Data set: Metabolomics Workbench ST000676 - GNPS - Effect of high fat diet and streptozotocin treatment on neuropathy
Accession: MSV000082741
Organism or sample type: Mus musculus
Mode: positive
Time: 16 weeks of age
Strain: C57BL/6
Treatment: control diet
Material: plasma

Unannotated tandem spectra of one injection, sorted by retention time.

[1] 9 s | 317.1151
[59.062,2]
[88.115,2]
[98.977,4]
[128.952,8]
[210.998,2]
[214.952,3]
[216.950,3]
[235.135,1]
[256.963,42]
[257.251,2]
[257.973,2]
[258.255,4]
[274.976,3]
[282.212,3]
[282.249,4]
[298.951,5]
[299.228,1]
[300.189,3]
[300.224,1]
[300.264,3]
[300.298,2]
[317.117,100]

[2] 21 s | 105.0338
[50.019,12]
[51.025,30]
[64.017,22]
[77.039,100]
[105.032,58]

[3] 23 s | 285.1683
[104.993,15]
[120.966,64]
[135.002,5]
[165.013,7]
[186.995,7]
[202.969,100]
[225.034,16]

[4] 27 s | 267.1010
[98.984,5]
[133.062,4]
[137.063,3]
[149.093,3]
[154.122,27]
[156.077,5]
[163.103,7]
[165.064,5]
[185.060,6]
[195.113,5]
[207.096,9]
[207.114,6]
[207.147,6]
[211.108,6]
[223.139,10]
[226.160,4]
[231.142,5]
[249.144,11]
[249.180,10]
[250.106,72]
[250.183,4]
[267.103,100]

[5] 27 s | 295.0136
[157.047,1]
[158.055,1]
[161.097,2]
[162.102,1]
[181.082,1]
[203.081,1]
[204.093,1]
[204.111,1]
[212.031,1]
[212.053,2]
[235.055,2]
[235.102,1]
[235.128,1]
[235.146,1]
[254.109,1]
[259.133,1]
[260.132,2]
[277.090,2]
[277.141,2]
[278.128,2]
[278.183,2]
[295.014,100]

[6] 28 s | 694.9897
[243.015,9]
[309.124,8]
[309.172,8]
[409.082,17]
[409.163,100]
[425.134,54]
[426.149,9]
[438.215,7]
[439.202,7]
[453.174,9]
[469.038,12]
[469.080,8]
[469.233,36]
[579.534,28]
[580.522,23]
[580.551,10]
[633.169,14]
[634.998,8]
[635.035,8]
[635.148,12]
[635.188,24]
[663.221,17]

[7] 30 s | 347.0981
[120.965,100]
[283.109,3]
[287.077,84]
[315.131,3]
[347.097,72]

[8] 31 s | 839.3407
[425.135,68]
[453.166,100]
[839.340,12]

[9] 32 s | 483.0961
[257.107,5]
[409.164,19]
[423.071,4]
[425.136,100]
[483.100,30]

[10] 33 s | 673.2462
[259.203,7]
[287.129,4]
[287.162,3]
[409.162,100]
[425.137,60]
[437.194,52]
[447.116,5]
[447.175,3]
[453.169,4]
[549.016,3]
[581.234,5]
[613.184,3]
[641.251,6]
[641.271,3]

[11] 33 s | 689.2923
[274.181,5]
[303.131,4]
[409.162,100]
[410.164,6]
[411.167,9]
[425.137,15]
[437.194,72]
[438.193,3]
[439.192,3]
[453.167,11]
[565.139,3]

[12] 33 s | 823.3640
[409.162,45]
[437.193,100]
[823.367,23]

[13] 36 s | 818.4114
[119.085,10]
[281.137,6]
[387.180,32]
[404.207,22]
[415.211,100]
[432.237,53]
[818.410,28]

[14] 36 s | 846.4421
[119.085,13]
[135.080,6]
[281.138,15]
[295.117,6]
[397.201,6]
[415.210,100]
[432.236,59]
[846.441,18]

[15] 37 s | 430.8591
[119.085,5]
[133.065,100]
[279.122,20]
[297.132,95]
[413.204,4]
[414.193,9]
[415.215,4]

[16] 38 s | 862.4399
[119.085,8]
[281.139,5]
[297.133,13]
[415.210,100]
[431.208,17]
[432.236,54]
[448.234,11]
[862.435,37]

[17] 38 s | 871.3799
[415.211,4]
[440.217,3]
[453.167,10]
[454.170,22]
[455.168,82]
[456.168,100]
[457.172,61]
[871.375,71]

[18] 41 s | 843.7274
[119.084,17]
[413.192,24]
[415.216,100]
[416.207,9]
[428.237,8]
[429.202,11]
[429.240,28]
[429.296,26]
[430.158,8]
[430.195,8]
[430.231,11]
[432.230,37]
[437.189,50]
[438.204,13]
[453.172,66]
[454.164,16]
[455.154,12]
[455.180,19]
[456.162,22]
[456.180,9]
[457.176,20]
[840.773,9]

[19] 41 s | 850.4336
[119.085,11]
[120.087,7]
[135.080,3]
[281.138,3]
[282.143,3]
[283.144,3]
[415.209,26]
[416.213,62]
[417.217,85]
[418.217,62]
[419.220,23]
[432.235,15]
[433.241,33]
[434.242,48]
[435.171,4]
[435.245,37]
[436.180,3]
[436.250,15]
[437.190,50]
[438.199,11]
[850.445,100]

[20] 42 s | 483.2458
[69.046,23]
[119.086,11]
[135.081,3]
[281.137,2]
[332.144,1]
[397.195,1]
[415.212,25]
[423.219,1]
[431.188,1]
[434.162,2]
[466.183,9]
[466.344,1]
[481.710,1]
[483.247,100]

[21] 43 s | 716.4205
[285.187,11]
[302.214,28]
[415.212,6]
[437.192,70]
[438.197,100]
[716.414,62]

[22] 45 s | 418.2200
[107.086,2]
[108.087,1]
[119.085,44]
[120.089,41]
[121.092,11]
[122.096,2]
[133.063,2]
[135.080,6]
[136.083,6]
[137.086,3]
[249.114,2]
[267.122,2]
[283.143,3]
[284.147,2]
[400.211,2]
[418.221,100]

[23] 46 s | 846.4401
[119.085,11]
[135.080,5]
[281.138,13]
[295.117,5]
[397.201,5]
[415.210,100]
[432.237,37]
[846.441,13]

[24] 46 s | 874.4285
[119.085,9]
[415.212,41]
[432.236,12]
[443.206,74]
[459.171,16]
[460.184,16]
[460.248,100]

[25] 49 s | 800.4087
[119.086,8]
[281.139,5]
[313.120,8]
[369.183,52]
[386.209,30]
[415.212,100]
[432.239,28]
[800.417,35]

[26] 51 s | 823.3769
[408.187,3]
[409.172,29]
[437.194,100]
[438.196,4]
[439.201,3]
[823.380,63]

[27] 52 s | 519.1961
[119.085,3]
[184.072,4]
[416.217,10]
[437.193,100]
[459.173,28]
[502.288,7]
[519.194,24]

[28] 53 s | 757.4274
[343.224,13]
[437.194,100]

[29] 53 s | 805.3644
[391.173,14]
[437.194,100]
[805.369,45]

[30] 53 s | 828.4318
[119.086,10]
[263.127,13]
[397.201,77]
[414.229,100]
[415.213,18]
[432.238,10]
[828.430,38]

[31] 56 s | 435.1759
[119.086,26]
[120.088,17]
[121.094,5]
[135.080,9]
[136.084,6]
[137.085,4]
[283.145,6]
[284.146,5]
[321.144,4]
[417.211,6]
[418.220,100]

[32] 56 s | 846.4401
[119.086,7]
[281.137,7]
[415.212,100]
[432.238,34]
[846.443,22]

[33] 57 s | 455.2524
[59.063,29]
[455.254,100]

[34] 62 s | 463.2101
[59.062,10]
[147.015,1]
[223.091,1]
[227.020,4]
[257.030,2]
[342.006,2]
[402.856,1]
[403.194,1]
[407.099,2]
[421.184,1]
[422.177,6]
[422.217,1]
[427.330,1]
[428.249,3]
[428.325,1]
[433.187,7]
[433.209,2]
[445.325,1]
[445.429,1]
[446.125,6]
[446.247,3]
[463.211,100]

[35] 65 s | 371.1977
[59.063,95]
[157.101,4]
[185.132,5]
[221.157,3]
[268.267,5]
[315.139,4]
[371.196,100]

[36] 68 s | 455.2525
[59.062,38]
[438.338,1]
[455.252,100]

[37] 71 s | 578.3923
[184.073,32]
[502.329,4]
[520.339,100]
[566.322,4]
[578.394,20]

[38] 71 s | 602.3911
[184.073,18]
[526.329,5]
[544.339,100]
[602.393,15]

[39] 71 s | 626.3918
[184.073,13]
[550.328,6]
[568.339,100]
[626.393,16]

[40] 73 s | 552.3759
[184.072,12]
[476.317,7]
[494.323,100]
[552.372,17]

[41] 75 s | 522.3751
[86.097,3]
[104.108,14]
[105.111,6]
[124.999,5]
[184.073,100]
[185.076,46]
[186.077,33]
[504.336,47]
[520.684,5]

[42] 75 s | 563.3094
[104.107,5]
[181.025,1]
[184.070,1]
[240.101,3]
[319.201,2]
[337.269,2]
[343.193,2]
[361.269,1]
[367.193,3]
[443.191,1]
[455.191,1]
[479.183,3]
[479.210,1]
[502.329,3]
[503.182,4]
[526.293,1]
[526.337,4]
[533.772,3]
[544.341,1]
[550.324,4]
[558.277,1]
[563.310,100]

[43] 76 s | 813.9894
[104.108,3]
[184.077,4]
[483.246,14]
[484.250,4]
[507.245,12]
[520.344,6]
[542.319,100]
[543.323,7]
[544.336,14]
[566.321,44]
[567.333,6]
[568.340,7]
[590.323,3]
[813.982,57]

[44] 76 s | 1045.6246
[184.073,3]
[520.339,100]
[544.339,26]
[1045.631,76]

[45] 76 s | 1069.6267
[543.324,3]
[544.339,100]
[568.339,28]
[1069.630,99]

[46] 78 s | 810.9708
[104.107,3]
[133.088,1]
[184.072,1]
[247.201,1]
[291.231,1]
[455.205,1]
[502.310,1]
[509.788,1]
[520.337,1]
[539.316,2]
[539.811,1]
[551.314,3]
[551.817,1]
[558.318,1]
[559.295,1]
[793.533,3]
[794.529,1]
[794.577,1]
[808.413,1]
[810.977,100]

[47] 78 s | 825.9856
[104.107,4]
[483.250,16]
[507.247,15]
[520.337,8]
[531.251,5]
[542.320,100]
[543.331,8]
[544.339,11]
[566.321,61]
[567.327,8]
[568.342,12]
[590.321,40]
[591.322,5]
[825.981,67]

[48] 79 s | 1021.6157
[520.340,100]
[544.340,13]
[1021.624,62]

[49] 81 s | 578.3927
[184.072,12]
[502.327,7]
[520.338,100]
[578.391,15]

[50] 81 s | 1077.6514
[499.225,9]
[520.340,42]
[521.345,10]
[542.321,60]
[543.332,13]
[544.335,65]
[545.345,24]
[558.294,100]
[566.320,53]
[567.322,13]
[568.337,10]
[590.309,12]
[1039.666,20]
[1040.654,5]
[1061.637,11]
[1061.671,9]
[1062.667,5]
[1063.680,66]
[1064.664,23]
[1067.609,37]
[1068.580,6]
[1069.676,8]

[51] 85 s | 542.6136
[104.108,12]
[146.982,6]
[337.274,6]
[483.247,100]
[484.251,7]

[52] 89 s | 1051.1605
[459.253,3]
[496.336,5]
[518.322,21]
[519.328,8]
[520.331,4]
[521.342,2]
[542.323,12]
[543.322,5]
[544.341,2]
[546.360,5]
[547.343,2]
[568.338,11]
[569.341,5]
[1013.645,12]
[1014.651,8]
[1014.690,2]
[1015.657,2]
[1015.692,2]
[1037.660,16]
[1038.657,15]
[1039.640,2]
[1051.160,100]

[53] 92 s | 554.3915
[104.108,3]
[184.073,18]
[478.328,9]
[496.338,100]
[554.392,15]

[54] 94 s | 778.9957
[459.247,19]
[485.270,5]
[496.335,4]
[518.320,100]
[519.329,13]
[544.339,31]
[545.341,3]
[778.992,41]

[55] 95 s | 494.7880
[125.006,3]
[184.072,100]
[379.117,29]
[433.187,25]
[477.313,49]

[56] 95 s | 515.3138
[86.098,1]
[104.108,9]
[162.946,2]
[184.071,1]
[222.021,1]
[240.099,1]
[295.190,1]
[313.274,3]
[316.951,1]
[359.178,1]
[419.186,2]
[419.254,1]
[431.190,3]
[475.210,1]
[476.774,1]
[478.259,3]
[478.326,11]
[479.322,1]
[479.342,1]
[485.776,4]
[513.665,1]
[515.313,100]

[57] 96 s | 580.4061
[184.073,39]
[504.344,3]
[522.355,100]

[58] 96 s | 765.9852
[459.246,21]
[518.321,100]
[519.325,9]
[765.985,22]

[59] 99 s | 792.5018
[104.109,5]
[184.071,5]
[459.246,18]
[485.264,10]
[496.341,39]
[497.334,9]
[518.320,100]
[519.325,42]
[520.329,12]
[522.354,10]
[544.332,38]
[545.343,20]
[546.350,8]
[568.338,13]
[569.337,5]
[570.353,16]
[592.325,6]
[592.349,19]
[593.350,15]
[593.376,7]
[775.574,6]
[792.495,90]

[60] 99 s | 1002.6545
[496.338,23]
[518.318,13]
[991.668,100]
[992.662,24]
[1002.655,79]

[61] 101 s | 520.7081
[86.097,5]
[104.107,24]
[105.110,3]
[125.000,5]
[146.982,5]
[184.073,100]
[313.273,3]
[315.280,4]
[459.249,17]
[460.252,21]
[461.252,87]
[462.262,5]
[478.329,4]
[485.264,12]
[496.338,33]
[497.342,8]
[502.329,26]
[504.345,3]
[518.318,44]
[518.687,4]

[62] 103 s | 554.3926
[184.073,11]
[478.327,8]
[496.338,100]
[554.391,14]

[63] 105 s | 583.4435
[104.107,6]
[184.074,13]
[185.078,4]
[478.330,6]
[496.339,100]
[507.342,4]
[524.359,16]
[525.362,67]
[552.320,17]
[552.824,7]
[553.322,9]
